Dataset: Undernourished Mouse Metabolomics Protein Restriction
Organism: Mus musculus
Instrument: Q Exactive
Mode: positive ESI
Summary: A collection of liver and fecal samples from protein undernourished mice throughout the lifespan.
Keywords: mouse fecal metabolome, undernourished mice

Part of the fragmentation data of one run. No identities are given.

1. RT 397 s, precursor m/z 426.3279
81.0710|81,
93.0712|70,
95.0870|78,
105.0715|113,
107.0872|151,
109.1030|50,
119.0874|134,
121.1032|56,
131.0876|50,
133.1030|122,
145.1034|99,
147.1190|136,
157.1035|51,
159.1192|102,
161.1348|93,
185.1351|50,
199.1513|78,
213.1672|89,
247.1728|61,
337.2569|54,
355.2679|788,
373.2787|999

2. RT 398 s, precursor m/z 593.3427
96.0822|25,
120.0826|34,
121.0904|25,
124.0776|195,
136.0778|47,
138.0937|48,
164.0730|41,
180.1046|999,
285.1644|22,
303.1747|503,
343.1703|53,
344.1771|61,
468.2556|67,
593.3416|29

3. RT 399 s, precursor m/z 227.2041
55.0554|267,
57.0710|145,
67.0553|285,
69.0709|964,
81.0711|340,
83.0868|398,
85.0661|250,
93.0712|156,
95.0870|999,
97.1027|87,
99.0819|155,
107.0871|403,
109.1029|963,
119.9771|123,
121.1032|530,
123.1187|388,
135.1188|375,
149.1347|444,
151.1505|772,
191.1821|648,
209.1564|186,
227.2045|154

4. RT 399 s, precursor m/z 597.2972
81.0712|80,
93.0712|61,
95.0870|78,
107.0872|97,
119.0874|57,
121.1032|66,
126.0240|421,
133.1033|76,
135.1188|74,
147.1188|80,
149.1347|69,
159.1195|72,
161.1347|63,
175.1508|63,
180.1045|309,
181.1084|63,
201.1670|110,
208.0667|94,
215.1828|73,
339.2723|95,
464.2898|999,
482.2996|161

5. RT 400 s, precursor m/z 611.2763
93.0714|70,
95.0869|70,
126.0239|696,
145.1035|66,
157.1035|104,
169.1034|68,
183.1197|90,
185.1350|83,
199.1511|67,
208.0668|198,
209.1357|103,
227.1465|117,
235.1510|91,
253.1623|83,
317.2306|139,
335.2420|461,
353.2520|91,
460.2585|411,
478.2693|999,
496.2798|295,
514.2908|610,
531.3186|186

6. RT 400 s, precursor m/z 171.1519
55.0553|190,
72.0456|960,
83.0868|266,
83.8765|31,
89.0722|880,
100.1136|60,
171.1517|999

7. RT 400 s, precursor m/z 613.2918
81.0711|83,
105.0714|80,
107.0871|89,
119.0876|85,
126.0239|643,
133.1031|73,
145.1032|93,
157.1035|95,
159.1192|125,
171.1194|73,
185.1352|95,
199.1510|114,
208.0669|151,
209.1357|197,
213.1671|105,
227.1466|146,
319.2468|226,
337.2573|356,
462.2738|999,
480.2846|576,
498.2957|451,
516.3063|169

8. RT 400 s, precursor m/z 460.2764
69.0346|50,
83.0504|25,
85.0296|25,
91.0556|39,
107.0872|153,
119.0874|999,
129.0567|21,
135.0825|223,
281.1422|34,
415.2171|76

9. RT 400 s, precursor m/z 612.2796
95.0871|133,
126.0239|999,
145.1033|124,
157.1034|154,
159.1190|119,
185.1355|118,
208.0669|202,
209.1356|167,
227.1466|170,
235.1516|114,
335.2405|251,
336.2450|241,
460.2591|214,
461.2625|211,
462.2719|399,
478.2687|425,
479.2726|603,
480.2837|273,
496.2816|169,
498.2950|183,
514.2919|263,
515.2939|339

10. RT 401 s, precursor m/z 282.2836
55.0553|100,
56.0506|141,
57.0710|90,
67.0553|97,
69.0709|84,
69.0842|23,
79.0555|49,
81.0711|72,
82.0665|49,
83.0867|92,
93.0711|58,
95.0870|69,
97.1022|28,
107.0873|37,
121.1022|39,
155.9120|25,
228.0947|26,
252.2712|126,
264.2719|74,
282.2834|999

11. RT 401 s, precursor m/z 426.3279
81.0711|81,
93.0713|74,
95.0869|87,
105.0715|127,
107.0872|146,
109.1029|51,
119.0874|124,
121.1032|73,
131.0876|54,
133.1033|109,
145.1034|109,
147.1192|124,
159.1192|109,
161.1349|98,
199.1508|62,
213.1671|93,
247.1725|65,
261.1888|54,
337.2570|63,
355.2681|819,
373.2789|999,
391.2895|57

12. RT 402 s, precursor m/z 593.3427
96.0821|23,
120.0825|39,
121.0902|22,
124.0776|215,
136.0780|40,
138.0932|65,
162.0937|23,
164.0730|61,
180.1046|999,
285.1641|29,
303.1748|475,
343.1706|54,
344.1776|58,
468.2557|69,
593.3421|22

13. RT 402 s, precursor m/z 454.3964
67.0552|86,
79.0554|57,
81.0711|320,
93.0714|120,
95.0869|222,
105.0716|98,
107.0872|157,
109.1029|215,
119.0873|74,
121.1030|117,
123.1186|65,
133.1032|80,
135.1187|66,
147.1189|98,
149.1347|75,
161.1351|74,
163.1510|69,
175.1507|81,
201.1672|83,
255.2139|91,
365.3257|172,
383.3362|999

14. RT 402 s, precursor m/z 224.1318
56.9433|47,
58.0662|123,
60.0818|72,
72.9381|45,
79.0555|231,
91.0556|152,
93.0713|686,
95.0506|45,
97.9701|32,
103.0559|36,
105.0464|54,
113.9655|197,
119.0509|87,
121.0667|230,
131.9763|48,
141.9609|97,
155.9767|77,
159.9718|103,
165.0571|338,
177.9599|29,
200.9758|64,
224.1315|999

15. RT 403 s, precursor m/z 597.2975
81.0712|107,
93.0714|84,
95.0870|106,
105.0713|75,
107.0871|94,
119.0873|71,
121.1032|63,
126.0239|438,
133.1035|71,
135.1187|70,
147.1190|85,
149.1346|59,
159.1193|65,
161.1350|74,
180.1046|329,
181.1076|70,
201.1670|129,
208.0672|84,
215.1831|81,
339.2732|89,
464.2898|999,
482.2991|154

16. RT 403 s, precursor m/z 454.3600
67.0552|86,
81.0711|321,
93.0714|117,
95.0869|271,
105.0715|72,
107.0872|132,
109.1027|201,
119.0871|85,
121.1029|115,
123.1188|76,
133.1029|61,
135.1192|72,
147.1191|102,
149.1348|71,
159.1194|73,
161.1345|60,
163.1504|62,
175.1509|61,
201.1658|88,
255.2149|77,
365.3246|146,
383.3359|999

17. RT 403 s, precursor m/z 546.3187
81.0710|87,
93.0715|77,
95.0868|88,
97.1023|65,
105.0718|72,
107.0872|118,
119.0878|206,
121.1026|75,
123.1189|48,
133.1024|59,
145.1033|89,
157.1032|53,
159.1191|86,
173.1346|53,
229.1617|62,
269.1958|63,
377.2892|75,
395.3005|286,
413.3112|999,
431.3194|71,
448.3499|61,
466.3590|303

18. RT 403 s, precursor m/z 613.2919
81.0711|86,
95.0870|79,
107.0872|86,
119.0874|101,
126.0238|700,
133.1032|77,
157.1035|110,
159.1193|117,
185.1353|86,
199.1512|131,
208.0669|154,
209.1357|210,
211.1513|72,
213.1673|109,
227.1464|166,
227.1817|90,
319.2465|229,
337.2570|391,
462.2737|999,
480.2845|559,
498.2956|452,
516.3061|178

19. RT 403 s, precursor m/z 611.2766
95.0870|74,
126.0239|631,
157.1035|107,
159.1194|74,
169.1041|76,
183.1197|83,
199.1508|121,
208.0666|178,
209.1358|110,
211.1506|79,
225.1667|83,
227.1461|148,
235.1518|107,
253.1619|90,
317.2313|161,
335.2415|509,
353.2530|102,
460.2583|388,
478.2692|999,
496.2792|264,
514.2912|589,
531.3179|160

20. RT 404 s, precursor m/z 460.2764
69.0345|51,
81.0711|23,
85.0297|27,
91.0555|42,
105.0715|23,
107.0871|160,
109.1031|22,
119.0874|999,
133.0667|25,
135.0825|194,
165.0933|45,
281.1430|36,
415.2168|70

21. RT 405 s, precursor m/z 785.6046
67.0553|55,
79.0554|37,
81.0711|131,
91.0556|32,
93.0713|77,
95.0870|121,
105.0715|68,
107.0872|102,
109.1028|93,
119.0874|70,
121.1031|87,
133.1032|72,
135.1189|143,
147.1191|95,
149.1348|56,
161.1349|82,
175.1507|44,
215.1826|43,
247.1730|37,
339.2732|46,
357.2837|999,
375.2945|33

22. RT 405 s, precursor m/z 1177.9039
67.0553|42,
81.0711|101,
91.0555|27,
93.0713|62,
95.0869|105,
105.0715|52,
107.0871|87,
109.1028|82,
119.0874|55,
121.1030|75,
133.1032|61,
135.1188|125,
147.1190|79,
149.1347|46,
161.1348|68,
163.1507|27,
175.1507|36,
215.1825|40,
247.1727|29,
339.2728|32,
357.2836|999,
375.2943|175

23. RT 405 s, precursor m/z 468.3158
60.0819|62,
71.0740|20,
86.0977|260,
104.1086|32,
125.0017|173,
184.0761|999,
415.3266|66,
468.3146|41

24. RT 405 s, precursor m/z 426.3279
81.0711|91,
91.0556|57,
93.0714|107,
95.0869|101,
105.0716|128,
107.0872|151,
109.1029|75,
119.0874|156,
121.1029|80,
131.0876|68,
133.1032|123,
145.1034|119,
147.1190|132,
157.1034|57,
159.1192|128,
161.1350|108,
199.1510|77,
213.1669|112,
247.1729|76,
337.2568|73,
355.2680|887,
373.2787|999

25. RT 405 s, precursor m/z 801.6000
67.0553|71,
81.0712|127,
93.0713|121,
95.0870|158,
105.0715|139,
107.0872|160,
109.1031|94,
119.0874|141,
121.1031|105,
133.1031|143,
135.1189|118,
145.1034|151,
147.1188|146,
159.1192|113,
161.1351|120,
213.1667|83,
247.1723|93,
261.1888|70,
355.2683|593,
357.2838|427,
373.2788|999,
391.2887|129

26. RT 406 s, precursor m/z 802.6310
81.0711|98,
93.0713|75,
95.0869|121,
105.0716|60,
107.0872|112,
109.1028|86,
119.0874|64,
121.1031|79,
133.1031|77,
135.1188|122,
145.1035|56,
147.1190|101,
161.1346|81,
175.1508|52,
247.1734|53,
355.2678|106,
356.2714|63,
357.2837|999,
358.2870|57,
373.2787|180,
374.2825|119,
375.2943|151

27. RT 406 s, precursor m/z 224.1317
56.9432|30,
58.0662|139,
60.0819|94,
72.9382|38,
77.0397|32,
79.0554|233,
91.0556|198,
93.0713|773,
95.0506|50,
97.9702|47,
105.0463|38,
113.9653|186,
119.0509|91,
121.0666|269,
131.9764|58,
141.9603|71,
155.9770|62,
159.9716|101,
165.0572|409,
177.9592|25,
200.9757|42,
224.1314|999

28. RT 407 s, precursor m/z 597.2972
81.0711|86,
93.0713|54,
95.0868|79,
105.0715|74,
107.0872|113,
119.0873|75,
121.1028|76,
126.0239|461,
133.1034|78,
135.1188|79,
147.1186|72,
149.1350|61,
159.1195|58,
161.1346|79,
175.1513|62,
180.1046|198,
201.1667|115,
208.0668|80,
215.1825|84,
339.2717|96,
464.2898|999,
482.3001|173

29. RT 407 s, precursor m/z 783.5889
81.0711|311,
93.0712|274,
95.0870|282,
105.0715|211,
107.0872|273,
109.1030|174,
119.0876|235,
121.1029|170,
133.1034|200,
135.1191|184,
145.1032|405,
147.1190|182,
149.1347|167,
159.1197|162,
161.1350|174,
199.1508|153,
309.2619|399,
337.2580|176,
355.2686|738,
357.2837|999,
373.2789|823,
391.2898|469

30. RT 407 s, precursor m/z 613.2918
81.0711|74,
95.0870|94,
105.0715|94,
107.0871|111,
119.0873|92,
126.0239|691,
145.1033|95,
157.1036|131,
159.1193|141,
185.1351|93,
199.1510|133,
208.0669|124,
209.1356|217,
213.1668|108,
227.1466|172,
227.1813|82,
319.2463|200,
337.2569|360,
462.2739|999,
480.2845|578,
498.2954|419,
516.3062|210
